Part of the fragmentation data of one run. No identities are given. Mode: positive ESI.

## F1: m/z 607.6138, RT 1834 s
184.0736 0.18 | 185.0771 0.04 | 323.2261 1.00 | 341.2363 0.30

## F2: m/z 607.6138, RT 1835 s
184.0662 0.04 | 298.2899 0.61 | 323.2190 1.00 | 324.2800 0.03 | 341.2094 0.11 | 549.5434 0.08 | 551.4019 0.09 | 589.5590 0.09 | 590.5910 0.05

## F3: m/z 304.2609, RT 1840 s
130.9838 0.13 | 134.9982 0.08 | 150.0487 0.13 | 150.9078 0.11 | 165.0496 0.09 | 176.1521 0.14 | 186.1867 0.07 | 187.2141 0.05 | 190.1988 0.05 | 193.0851 0.10 | 196.2303 0.09 | 219.0279 0.18 | 240.2173 0.10 | 244.1173 0.20 | 245.2506 0.06 | 249.1557 0.05 | 259.2702 0.12 | 262.8656 0.10 | 276.3394 0.05 | 277.2842 0.10 | 286.2613 0.67 | 287.2815 1.00

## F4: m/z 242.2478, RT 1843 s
88.0997 0.05 | 102.0301 0.08 | 102.9178 0.03 | 112.9965 0.04 | 142.1830 0.07 | 144.1643 0.05 | 153.1562 0.11 | 165.1235 0.04 | 168.0634 0.03 | 169.0994 0.13 | 173.0978 0.06 | 178.2068 0.09 | 183.2196 0.15 | 184.1500 0.13 | 196.1826 0.07 | 200.1136 0.13 | 206.1401 0.12 | 207.1806 0.28 | 211.2025 0.03 | 224.2735 0.49 | 225.1554 1.00

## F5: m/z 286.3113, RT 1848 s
139.1381 0.03 | 174.2274 0.04 | 177.1405 0.04 | 202.1417 0.06 | 216.2042 0.06 | 230.2453 0.04 | 244.2250 0.03 | 266.3068 0.05 | 268.2981 1.00 | 269.2725 0.18

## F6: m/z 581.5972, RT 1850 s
97.9739 0.03 | 101.8493 0.04 | 111.0441 0.10 | 124.8521 0.04 | 129.0540 0.06 | 135.0496 0.05 | 139.0068 0.03 | 164.9200 0.10 | 167.9790 0.04 | 255.0312 0.03 | 274.7985 0.04 | 284.2936 0.18 | 298.3106 1.00 | 337.0240 0.22 | 370.9460 0.04 | 393.0862 0.33 | 427.7042 0.04 | 469.1188 0.16 | 520.2864 0.13 | 525.1805 0.89 | 526.1802 0.11

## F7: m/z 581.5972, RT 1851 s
284.2990 0.22 | 298.3172 1.00 | 469.4633 0.05 | 525.2571 0.32 | 526.2670 0.07 | 563.5569 0.06 | 564.5242 0.05

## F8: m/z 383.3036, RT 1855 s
139.0259 0.05 | 195.1021 0.05 | 211.1365 0.06 | 219.1574 0.04 | 228.2668 0.05 | 239.1370 0.04 | 243.1934 0.05 | 249.2170 0.06 | 251.0826 0.05 | 267.2460 0.06 | 295.2592 0.05 | 323.2221 0.79 | 324.3540 0.14 | 325.2828 0.08 | 327.1761 0.06 | 337.3028 0.09 | 341.2373 0.09 | 342.2494 0.07 | 353.4241 0.08 | 355.3773 1.00 | 365.3329 0.88 | 366.3392 0.10

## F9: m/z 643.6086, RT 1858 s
299.1060 0.08 | 337.2006 0.09 | 359.2903 0.08 | 362.3400 0.11 | 393.2741 0.14 | 456.3185 0.08 | 481.2722 0.08 | 531.4469 0.08 | 533.8337 0.17 | 545.7365 0.18 | 549.3893 0.13 | 555.5915 0.10 | 557.2769 0.09 | 583.5162 0.18 | 585.5809 0.41 | 595.5142 0.12 | 601.6968 0.11 | 613.9615 0.16 | 625.5858 0.67 | 626.5710 0.47 | 627.3453 0.09 | 643.6038 1.00

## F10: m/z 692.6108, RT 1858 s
184.0737 0.56 | 242.3015 0.03 | 281.1105 0.04 | 312.9174 0.03 | 328.8342 0.03 | 329.2432 1.00

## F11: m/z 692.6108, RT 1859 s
184.0525 0.26 | 329.2833 1.00 | 331.0218 0.05 | 334.3356 0.04 | 364.4403 0.04 | 386.3346 0.06 | 387.2185 0.12 | 463.5493 0.03 | 464.2682 0.04 | 505.5240 0.09 | 547.2806 0.07 | 569.7731 0.05 | 577.6645 0.11 | 611.4894 0.05 | 630.6600 0.06 | 632.5564 0.12 | 633.6905 0.05 | 635.5466 0.88 | 656.4008 0.03 | 661.4297 0.05 | 674.5571 0.16 | 675.5540 0.21

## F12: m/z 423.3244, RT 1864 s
113.0601 0.11 | 126.9999 0.09 | 139.0024 0.06 | 267.2083 0.05 | 268.9866 0.04 | 319.3577 0.27 | 325.2520 0.04 | 333.3533 0.09 | 339.1494 0.04 | 349.3824 0.10 | 361.3776 0.05 | 363.2442 0.26 | 365.3592 0.09 | 367.2564 0.05 | 377.4094 0.06 | 381.2518 0.13 | 382.2470 0.36 | 387.3206 0.12 | 404.4408 0.04 | 405.3654 1.00 | 406.3373 0.15 | 414.9173 0.07

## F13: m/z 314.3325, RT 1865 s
102.0971 0.03 | 150.1772 0.03 | 254.2597 0.04 | 257.2408 0.03 | 269.2620 0.04 | 272.2364 0.04 | 279.2534 0.04 | 296.2890 1.00 | 297.2492 0.27

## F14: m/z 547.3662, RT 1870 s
131.0977 0.07 | 165.0234 0.07 | 263.0004 0.17 | 295.0915 0.14 | 333.3427 0.07 | 383.3202 0.11 | 443.3189 0.08 | 449.3733 0.11 | 459.3943 0.08 | 466.2361 0.10 | 471.3716 0.17 | 473.4641 0.10 | 486.3727 0.07 | 487.2773 0.53 | 488.4190 0.21 | 489.4962 0.39 | 511.1207 0.09 | 512.6518 0.18 | 521.2986 0.09 | 529.4687 1.00 | 530.3692 0.48 | 535.7208 0.11

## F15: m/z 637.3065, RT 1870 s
329.2428 0.37 | 330.2462 0.45 | 331.2492 0.13 | 337.0246 0.05 | 393.0863 0.16 | 469.1193 0.04 | 525.1809 0.34 | 581.2430 1.00 | 637.3057 0.15

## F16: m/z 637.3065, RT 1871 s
329.1823 0.15 | 330.2138 0.16 | 331.1964 0.08 | 525.2115 0.03 | 581.2438 1.00

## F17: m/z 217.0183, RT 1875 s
83.0923 0.04 | 95.0378 0.09 | 96.9648 0.04 | 105.0602 0.04 | 133.1265 0.12 | 143.1445 0.05 | 147.1770 0.03 | 155.0477 0.69 | 157.1079 0.23 | 161.1389 0.08 | 173.0784 0.74 | 175.0567 0.14 | 199.0205 1.00 | 199.9230 0.12

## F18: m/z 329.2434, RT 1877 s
113.1210 0.05 | 175.1035 0.20 | 177.0499 0.12 | 183.1095 0.08 | 197.0627 0.04 | 209.1277 0.18 | 209.9786 0.05 | 221.2083 0.07 | 244.9859 0.09 | 251.0657 0.30 | 252.2577 0.06 | 253.0320 0.86 | 254.1301 0.07 | 255.2385 0.20 | 265.1614 0.10 | 269.0910 0.15 | 273.1356 0.10 | 295.3699 0.06 | 297.3338 0.11 | 300.2542 0.06 | 311.3076 1.00 | 312.3209 0.35

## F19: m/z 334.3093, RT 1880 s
124.0755 0.04 | 135.0818 0.03 | 202.0693 0.03 | 202.9586 0.02 | 208.2120 0.03 | 274.7314 0.03 | 289.2986 0.03 | 317.2813 0.04 | 323.8559 0.03 | 334.3104 1.00

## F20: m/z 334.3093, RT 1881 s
96.1079 0.07 | 128.8824 0.08 | 142.0492 0.10 | 149.1902 0.12 | 150.1659 0.07 | 154.1420 0.12 | 162.0527 0.06 | 180.1296 0.14 | 181.1130 0.14 | 193.1579 0.13 | 194.1252 0.08 | 208.0953 0.08 | 211.1452 0.12 | 218.1144 0.32 | 222.1987 0.07 | 232.0051 0.09 | 256.2950 0.08 | 264.2006 0.14 | 288.1064 0.08 | 316.2818 1.00 | 317.2010 0.96 | 318.3564 0.19

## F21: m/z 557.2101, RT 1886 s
183.1209 0.15 | 340.0090 0.12 | 538.4783 0.09 | 539.6544 0.27 | 540.2802 1.00

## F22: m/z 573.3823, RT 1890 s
295.7764 0.08 | 311.3069 0.11 | 314.2281 0.10 | 437.5308 0.09 | 443.5039 0.13 | 474.5412 0.08 | 487.7684 0.10 | 489.2986 0.25 | 499.4187 0.12 | 507.2011 0.10 | 511.5754 0.10 | 513.5071 0.11 | 515.1474 0.24 | 517.2228 0.14 | 529.0387 0.23 | 530.0468 0.13 | 532.5539 0.11 | 537.6000 0.13 | 547.2849 0.12 | 555.4281 1.00 | 556.4659 0.13 | 564.9308 0.10

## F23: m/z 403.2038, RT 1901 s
193.0308 0.03 | 283.1642 0.03 | 291.0797 0.04 | 329.2484 0.04 | 343.1079 0.04 | 347.1429 1.00 | 348.1567 0.09 | 385.3751 0.19

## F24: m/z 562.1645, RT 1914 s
270.3099 0.12 | 361.4249 0.27 | 390.4409 0.19 | 461.3673 0.26 | 471.7464 0.12 | 472.5523 0.13 | 475.3701 0.16 | 477.3051 0.44 | 499.5322 0.15 | 501.4458 0.43 | 502.5244 0.45 | 503.3505 0.13 | 505.3193 0.13 | 516.2821 0.27 | 517.4304 0.89 | 518.3492 0.13 | 525.5232 0.12 | 527.5469 0.14 | 531.6611 0.13 | 543.5297 0.62 | 544.5278 1.00 | 545.4777 0.72

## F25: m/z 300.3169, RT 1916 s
81.0481 0.04 | 95.0193 0.04 | 115.0234 0.06 | 119.0242 0.04 | 125.0126 0.04 | 161.0097 0.16 | 170.0987 0.12 | 175.1089 0.09 | 179.1162 0.08 | 185.0543 0.04 | 188.9764 0.06 | 205.0442 0.07 | 211.0495 0.04 | 213.1479 0.04 | 218.8961 0.04 | 236.0868 0.06 | 240.2521 0.25 | 242.1978 0.04 | 258.2066 0.18 | 265.2078 0.21 | 282.2965 1.00 | 283.2227 0.77

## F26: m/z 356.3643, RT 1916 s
90.0913 0.38 | 100.9311 0.13 | 115.1466 0.14 | 115.8765 0.14 | 128.9534 0.55 | 134.1197 0.16 | 163.1925 0.15 | 286.0084 0.25 | 293.0381 0.16 | 295.3010 0.45 | 306.2026 0.15 | 326.3436 0.29 | 338.3419 1.00

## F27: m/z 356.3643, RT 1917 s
103.9948 0.05 | 152.1060 0.04 | 163.0908 0.04 | 175.0727 0.06 | 203.2104 0.04 | 214.2332 0.08 | 233.1693 0.09 | 247.7211 0.08 | 256.2784 0.06 | 264.3302 0.06 | 268.1982 0.05 | 271.1087 0.06 | 272.3385 0.13 | 285.3076 0.06 | 286.1101 0.04 | 295.2751 0.18 | 296.2520 0.20 | 311.3760 0.25 | 314.3381 0.06 | 321.3426 0.09 | 338.3511 1.00 | 339.2750 0.16

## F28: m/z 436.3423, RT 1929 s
98.9841 0.13 | 115.0608 0.05 | 124.9986 0.06 | 128.9535 0.16 | 149.0237 1.00 | 167.0343 0.17 | 183.9775 0.05 | 203.9160 0.07 | 231.9828 0.05 | 257.7186 0.05 | 373.7061 0.08 | 436.3468 0.66

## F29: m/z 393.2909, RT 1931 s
71.0352 0.13 | 109.0928 0.04 | 113.0378 0.31 | 114.0216 0.27 | 148.9100 0.90 | 149.9089 0.77 | 150.9090 0.51 | 166.9771 0.14 | 167.9610 0.14 | 169.0129 0.10 | 262.3205 0.15 | 263.0959 0.17 | 279.1626 0.15 | 280.1268 0.54 | 281.1188 1.00 | 291.1923 0.06 | 335.3264 0.28 | 337.1841 0.06 | 351.3453 0.06 | 357.3747 0.07 | 375.4189 0.48 | 376.2834 0.25

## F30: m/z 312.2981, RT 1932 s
81.0778 0.03 | 83.1165 0.05 | 95.1203 0.04 | 97.1168 0.04 | 109.1006 0.03 | 123.1013 0.04 | 125.0561 0.04 | 137.1588 0.03 | 166.0896 0.04 | 222.1963 0.08 | 238.1860 0.04 | 239.1683 0.21 | 240.1711 1.00 | 256.2176 0.08 | 257.2596 0.09 | 258.2039 0.23 | 277.0036 0.08 | 294.1971 0.18 | 295.1750 0.17

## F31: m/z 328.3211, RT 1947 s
72.0463 0.02 | 198.1926 0.03 | 219.1162 0.02 | 226.2399 0.02 | 240.2651 0.02 | 251.0172 0.05 | 252.0716 0.02 | 253.0709 0.06 | 254.2462 0.03 | 292.2880 0.02 | 293.3446 0.02 | 298.2964 0.48 | 299.2379 0.04 | 310.2722 0.28 | 311.2790 0.04 | 328.3179 1.00

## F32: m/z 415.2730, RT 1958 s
171.0054 0.04 | 172.0092 0.02 | 189.0163 0.07 | 190.0195 0.05 | 301.1411 0.15 | 302.1447 0.40 | 303.1470 0.14 | 415.2726 1.00

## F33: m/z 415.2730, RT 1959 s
171.0367 0.10 | 190.9559 0.06 | 229.1121 0.10 | 267.3325 0.06 | 275.2710 0.06 | 301.2371 0.41 | 302.1785 1.00 | 303.1900 0.65 | 304.2083 0.08 | 315.1804 0.10 | 326.7993 0.10 | 330.1593 0.10 | 331.2574 0.10 | 341.2931 0.07 | 359.3413 0.10 | 360.2718 0.06 | 371.4500 0.07 | 373.4600 0.07 | 387.4670 0.07 | 397.3944 0.78 | 398.4835 0.21 | 407.3518 0.06

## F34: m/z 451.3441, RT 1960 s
155.0155 0.09 | 186.2057 0.04 | 187.0579 0.11 | 269.3185 0.07 | 309.2003 0.06 | 319.2882 0.06 | 321.3981 0.05 | 329.3332 0.07 | 333.2085 0.04 | 363.3727 0.04 | 366.0632 0.08 | 375.4578 0.05 | 377.4115 0.20 | 391.4325 0.21 | 392.3727 0.11 | 393.3919 0.10 | 394.2457 0.04 | 395.2621 0.09 | 401.3896 0.04 | 415.4543 0.17 | 433.4133 1.00 | 434.4551 0.23

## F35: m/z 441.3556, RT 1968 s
269.1886 0.04 | 283.2932 0.06 | 382.3981 0.03 | 383.2676 0.04 | 385.3283 0.17 | 423.3473 1.00 | 424.3972 0.08

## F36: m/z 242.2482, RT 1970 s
57.9904 0.09 | 88.0363 0.32 | 102.1068 0.10 | 109.0681 0.23 | 114.1414 0.20 | 116.0914 0.09 | 124.1144 0.08 | 126.1245 0.19 | 130.1659 0.11 | 145.0456 0.15 | 155.0515 0.12 | 181.0983 0.16 | 183.1064 0.30 | 184.0750 0.21 | 185.2210 0.13 | 196.1302 0.38 | 199.8896 0.22 | 201.1638 0.18 | 207.0501 0.22 | 214.1712 0.12 | 224.1582 1.00 | 225.2484 0.63

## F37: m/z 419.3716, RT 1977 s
115.0410 0.10 | 118.9872 0.04 | 127.1488 0.03 | 130.9810 0.25 | 133.0532 0.12 | 149.0038 0.63 | 167.0755 0.38 | 275.1903 0.08 | 291.3140 0.03 | 293.2394 0.04 | 327.3838 0.50 | 345.3858 0.12 | 361.4306 0.04 | 363.2011 0.07 | 371.4121 0.06 | 383.3708 0.11 | 401.4291 1.00 | 402.4677 0.06

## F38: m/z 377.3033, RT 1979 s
123.1254 0.04 | 137.0381 0.03 | 167.0944 0.06 | 177.2180 0.06 | 179.0403 0.04 | 187.1718 0.02 | 191.1506 0.04 | 203.2397 0.03 | 205.1906 0.03 | 246.1222 0.04 | 247.1906 0.03 | 275.1768 0.05 | 293.0963 0.08 | 307.1291 0.05 | 314.2558 0.02 | 317.3549 0.07 | 321.2434 0.08 | 331.3541 0.08 | 333.3138 0.03 | 359.3838 0.71 | 360.3549 0.16 | 377.3079 1.00

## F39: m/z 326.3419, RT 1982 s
83.0845 0.10 | 97.1288 0.11 | 111.1263 0.09 | 116.0669 0.05 | 137.1415 0.12 | 151.1713 0.07 | 171.1922 0.06 | 174.9868 0.16 | 193.1958 0.07 | 198.2285 0.06 | 212.0928 0.05 | 239.1845 0.05 | 241.2408 0.06 | 249.2828 0.36 | 251.0978 0.66 | 263.2971 0.05 | 266.0811 0.12 | 291.2992 0.13 | 295.2287 0.05 | 308.3441 1.00 | 309.3560 0.33 | 318.2937 0.05

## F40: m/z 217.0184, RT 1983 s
111.1053 0.09 | 130.1134 0.07 | 133.0588 0.07 | 135.1216 0.04 | 155.0258 1.00 | 157.0340 0.86 | 159.2080 0.03 | 161.0347 0.06 | 173.0865 0.70 | 175.1061 0.05 | 175.9661 0.08 | 189.1394 0.10 | 199.1035 0.84

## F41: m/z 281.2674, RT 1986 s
114.0718 0.03 | 135.0786 0.03 | 142.0612 0.03 | 149.0603 0.04 | 156.0745 0.04 | 163.1261 0.04 | 170.1292 0.03 | 177.1189 0.03 | 184.1619 0.04 | 198.2354 0.03 | 212.1508 0.03 | 226.2162 0.04 | 246.2453 0.04 | 247.2402 0.63 | 264.2582 0.13 | 265.2530 1.00

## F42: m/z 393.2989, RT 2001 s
109.1489 0.09 | 123.0881 0.06 | 148.9933 0.15 | 150.0664 0.08 | 151.0862 0.21 | 167.9756 0.05 | 193.1959 0.07 | 221.1494 0.05 | 263.1381 0.06 | 280.3172 0.11 | 281.2744 0.36 | 293.2481 0.04 | 307.2345 0.05 | 308.1744 0.04 | 335.4134 0.39 | 337.1511 0.12 | 347.3094 0.11 | 349.4230 0.09 | 351.3472 0.05 | 357.3523 0.08 | 375.3291 1.00 | 376.3410 0.60

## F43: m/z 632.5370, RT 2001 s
140.1073 0.01 | 156.1385 0.01 | 363.2748 0.04 | 364.2796 0.06 | 365.2843 0.04 | 389.2905 0.01 | 390.2950 0.02 | 446.3567 0.01 | 475.3995 0.03 | 476.4057 0.15 | 477.4106 0.25 | 478.4131 0.09 | 502.4202 0.03 | 503.4248 0.02 | 518.4059 0.06 | 519.4095 0.27 | 520.4122 0.19 | 558.4756 0.01 | 559.4874 0.02 | 560.4950 0.02 | 616.5117 0.01 | 632.5380 1.00

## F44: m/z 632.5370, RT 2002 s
364.3217 0.05 | 475.3648 0.06 | 476.3894 0.15 | 477.4714 0.21 | 478.4639 0.07 | 518.4060 0.19 | 519.4382 1.00 | 520.4183 0.90 | 616.7988 0.04

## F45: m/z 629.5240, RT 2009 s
363.2758 0.02 | 431.3372 0.18 | 461.3349 0.02 | 475.4004 0.07 | 487.3997 0.03 | 500.4075 0.01 | 517.3979 0.35 | 543.4621 0.10 | 614.5009 0.02 | 629.5231 1.00

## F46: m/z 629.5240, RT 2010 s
363.3524 0.04 | 431.3520 0.10 | 475.4431 0.15 | 476.4443 0.16 | 487.4287 0.03 | 517.4789 0.50 | 518.4548 1.00 | 543.5189 0.10

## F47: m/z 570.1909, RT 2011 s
339.2838 0.03 | 356.2348 0.04 | 371.1259 0.09 | 373.1105 0.10 | 465.3235 0.07 | 479.3692 0.04 | 489.4165 0.04 | 507.6667 0.05 | 509.3948 0.15 | 511.5262 0.03 | 514.3959 0.05 | 521.1319 1.00 | 524.5312 0.03 | 527.5231 0.06 | 551.5491 0.12 | 552.4433 0.25 | 553.4780 0.23 | 561.9000 0.09 | 562.5218 0.04

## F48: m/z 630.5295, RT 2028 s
140.1074 0.03 | 363.2740 0.08 | 364.2802 0.08 | 365.2837 0.02 | 389.2905 0.03 | 390.2939 0.02 | 431.3352 0.03 | 432.3399 0.09 | 433.3435 0.06 | 475.3998 0.10 | 476.4062 0.39 | 477.4092 0.17 | 501.4145 0.03 | 502.4174 0.04 | 518.4052 0.31 | 519.4083 0.35 | 544.4689 0.03 | 545.4705 0.02 | 557.4756 0.02 | 558.4871 0.04 | 559.4933 0.03 | 630.5301 1.00

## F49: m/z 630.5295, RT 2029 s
432.3996 0.04 | 433.3882 0.05 | 475.4214 0.07 | 476.4537 0.14 | 477.4792 0.07 | 517.8126 0.05 | 518.4702 0.60 | 519.4591 1.00 | 520.5254 0.07 | 545.7067 0.04 | 614.4636 0.03 | 616.5871 0.03

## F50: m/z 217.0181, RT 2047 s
111.0271 0.10 | 114.0493 0.08 | 128.9746 0.20 | 133.0138 0.12 | 143.0233 0.04 | 148.9196 0.04 | 155.0061 0.39 | 157.0184 0.30 | 157.8893 0.07 | 161.1850 0.04 | 169.9627 0.05 | 173.1061 0.73 | 175.0071 0.08 | 175.9421 0.05 | 198.9747 1.00

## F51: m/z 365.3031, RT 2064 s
123.1143 0.07 | 149.1337 0.05 | 167.0286 0.06 | 198.1693 0.04 | 199.1239 0.04 | 206.9983 0.05 | 221.2162 0.06 | 223.2602 0.06 | 225.1119 0.05 | 239.2171 0.09 | 241.1556 0.05 | 253.2597 0.10 | 281.1636 0.04 | 291.2961 0.09 | 295.2704 0.10 | 305.1308 0.10 | 307.2506 0.13 | 308.2638 0.08 | 323.3704 0.05 | 329.3945 0.24 | 347.3597 1.00 | 348.3386 0.20

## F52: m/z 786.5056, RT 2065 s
184.0479 0.37 | 350.2267 1.00 | 421.2325 0.07 | 433.4965 0.39 | 441.5103 0.07 | 448.3701 0.09 | 479.3668 0.08 | 505.5196 0.11 | 568.3762 0.94 | 601.5584 0.47 | 624.4673 0.09 | 666.4653 0.07 | 674.7310 0.14 | 701.4273 0.16 | 712.6284 0.07 | 725.9081 0.08 | 726.5878 0.08 | 727.3666 0.08 | 730.4897 0.08 | 744.7812 0.07 | 750.8599 0.08 | 768.7045 0.50

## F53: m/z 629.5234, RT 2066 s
363.2750 0.02 | 431.3377 0.19 | 461.3355 0.03 | 475.4008 0.08 | 487.4005 0.03 | 517.3985 0.36 | 543.4626 0.08 | 557.4781 0.01 | 614.5005 0.02 | 629.5239 1.00

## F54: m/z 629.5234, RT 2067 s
364.3341 0.04 | 431.4344 0.21 | 461.4106 0.05 | 475.5052 0.06 | 487.5030 0.07 | 517.4573 1.00 | 543.5629 0.15

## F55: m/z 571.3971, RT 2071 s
179.1225 0.13 | 203.0613 0.12 | 217.0650 0.15 | 285.2338 0.60 | 389.4388 0.11 | 397.6824 0.11 | 403.6767 0.11 | 486.1494 0.42 | 497.4506 0.19 | 512.7308 0.15 | 513.5110 0.23 | 514.3609 0.16 | 515.4501 0.19 | 522.2979 0.22 | 525.7012 0.11 | 527.1716 0.22 | 535.8461 0.25 | 536.7882 0.36 | 553.5258 1.00 | 554.5137 0.66 | 555.3372 0.13 | 563.0258 0.80

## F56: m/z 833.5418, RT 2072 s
590.8309 0.04 | 592.3490 1.00 | 647.2396 0.08 | 648.3862 0.97 | 649.6541 0.06 | 704.2576 0.44 | 759.4614 0.04 | 815.6675 0.06 | 816.6832 0.03 | 833.5329 0.07

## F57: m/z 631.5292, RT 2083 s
364.2786 0.01 | 431.3368 0.04 | 432.3404 0.09 | 433.3433 0.04 | 462.3402 0.01 | 475.3994 0.03 | 476.4032 0.11 | 477.4059 0.04 | 488.4051 0.01 | 517.3970 0.04 | 518.4007 0.20 | 519.4042 0.12 | 544.4667 0.05 | 545.4700 0.03 | 558.4819 0.02 | 615.5033 0.01 | 631.5308 1.00

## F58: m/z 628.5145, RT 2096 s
364.3304 0.04 | 431.3643 0.25 | 461.4012 0.06 | 475.4856 0.10 | 487.4575 0.09 | 517.4169 1.00 | 518.0584 0.04 | 543.4880 0.18

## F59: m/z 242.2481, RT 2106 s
124.0733 0.03 | 128.0607 0.11 | 129.1200 0.06 | 135.0661 0.05 | 154.1235 0.04 | 160.2021 0.13 | 169.1062 0.19 | 170.9883 0.04 | 173.0868 0.24 | 179.0880 0.11 | 182.1556 0.16 | 184.0116 0.15 | 200.1620 0.45 | 201.1774 0.04 | 206.2153 0.26 | 211.2085 0.10 | 225.2034 1.00 | 226.1331 0.11

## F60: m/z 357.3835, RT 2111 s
128.9532 0.40 | 140.9461 0.20 | 156.1744 0.51 | 166.0847 0.20 | 175.0928 0.20 | 184.2068 0.72 | 185.2097 0.51 | 197.1054 0.18 | 197.9942 0.19 | 205.0155 0.22 | 212.2376 1.00 | 213.2415 0.52 | 240.2684 0.35 | 241.2723 0.24 | 274.2468 0.26 | 287.0075 0.68 | 305.8297 0.18 | 338.3726 0.23 | 339.3434 0.68 | 339.3806 0.35 | 340.3280 0.45

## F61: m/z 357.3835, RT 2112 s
179.1892 0.04 | 190.1943 0.04 | 201.1303 0.05 | 217.1282 0.05 | 227.1812 0.04 | 231.1332 0.09 | 241.1925 0.05 | 245.1642 0.10 | 255.0620 0.04 | 261.2464 0.04 | 271.8501 0.08 | 274.3156 0.07 | 296.2957 0.06 | 298.0482 0.04 | 299.1407 0.07 | 301.1127 0.15 | 311.2819 0.04 | 312.3604 0.27 | 329.2954 0.04 | 339.3695 1.00 | 340.3009 0.20 | 341.1548 0.07

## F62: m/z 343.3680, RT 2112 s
98.9676 0.82 | 118.0887 0.76 | 125.1574 0.74 | 159.9169 1.00 | 173.0385 0.83 | 203.2263 0.84 | 268.2207 0.83 | 273.7171 0.87 | 324.8896 0.96 | 339.1388 0.92

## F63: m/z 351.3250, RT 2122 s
83.0546 0.08 | 109.0895 0.13 | 111.1025 0.13 | 137.1599 0.10 | 139.1543 0.10 | 151.1311 0.07 | 165.0190 0.18 | 171.1105 0.06 | 179.0648 0.08 | 193.1387 0.08 | 207.1722 0.12 | 211.1841 0.07 | 239.1998 0.07 | 249.1220 0.07 | 263.2812 0.07 | 267.2772 0.12 | 281.2018 0.12 | 283.2736 0.12 | 293.1299 0.09 | 305.2731 0.12 | 333.3313 1.00 | 334.3571 0.20

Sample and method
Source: Homo sapiens
Instrument: LTQ Orbitrap Velos
Sample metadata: treatment: mock infection; method: lipidomics, positive mode; time: 12 hours; material: Calu-3 2B4 cells
Dataset: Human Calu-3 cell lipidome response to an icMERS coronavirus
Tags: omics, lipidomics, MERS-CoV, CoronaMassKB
